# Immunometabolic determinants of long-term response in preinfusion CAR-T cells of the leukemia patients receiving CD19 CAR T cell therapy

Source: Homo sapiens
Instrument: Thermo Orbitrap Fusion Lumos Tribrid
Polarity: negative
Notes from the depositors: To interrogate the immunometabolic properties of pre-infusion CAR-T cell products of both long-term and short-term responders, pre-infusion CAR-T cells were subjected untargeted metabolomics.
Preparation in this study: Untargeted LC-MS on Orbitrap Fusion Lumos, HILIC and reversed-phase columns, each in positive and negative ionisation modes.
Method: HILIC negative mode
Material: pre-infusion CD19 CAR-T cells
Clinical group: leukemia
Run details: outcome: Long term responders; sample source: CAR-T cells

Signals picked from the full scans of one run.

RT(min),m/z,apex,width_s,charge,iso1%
10.83,128.035,2.1e5,3,-,-
10.85,124.040,2.3e5,99,-,-
10.85,115.040,2.1e5,3,-,-
10.85,124.122,1.8e5,3,-,-
10.85,111.009,1.2e5,37,-,-
10.86,234.976,3.1e5,154,-,-
10.87,202.054,4.7e4,14,-,-
10.88,96.976,3.7e4,3,-,-
10.90,128.035,1.9e5,8,-,-
10.91,202.061,1.1e5,10,-,-
10.92,122.025,1.4e5,7,-,-
10.92,202.058,7.7e4,12,-,-
10.95,96.976,3.5e4,3,-,-
10.97,115.040,2.2e5,7,-,-
10.97,116.025,1.8e5,43,-,-
10.97,91.030,1.7e5,9,-,-
10.99,112.999,3.2e5,115,-,-
11.00,114.020,1.6e5,75,-,-
11.01,116.035,1.5e5,78,-,-
11.02,124.122,2.1e5,8,-,-
11.03,124.040,2.6e5,9,-,-
11.03,128.035,2.0e5,2,-,-
11.03,202.059,8.4e4,10,-,-
11.03,96.976,3.8e4,3,-,-
11.03,115.040,2.3e5,3,-,-
11.03,202.473,3.0e4,3,-,-
11.06,156.030,3.2e4,349,-,-
11.07,115.040,2.2e5,2,-,-
11.07,91.030,1.7e5,4,-,-
11.08,124.040,2.6e5,3,-,-
11.10,88.004,2.7e5,19,-,-
11.10,94.030,1.4e5,104,-,-
11.10,165.067,3.5e4,137,-,-
11.11,124.122,1.9e5,8,1,6
11.12,243.931,4.0e4,101,-,-
11.13,121.030,2.2e5,3,-,-
11.14,124.040,2.7e5,3,-,-
11.17,109.041,2.0e5,54,1,7
11.17,202.061,9.3e4,20,-,-
11.17,169.062,3.5e4,104,-,-
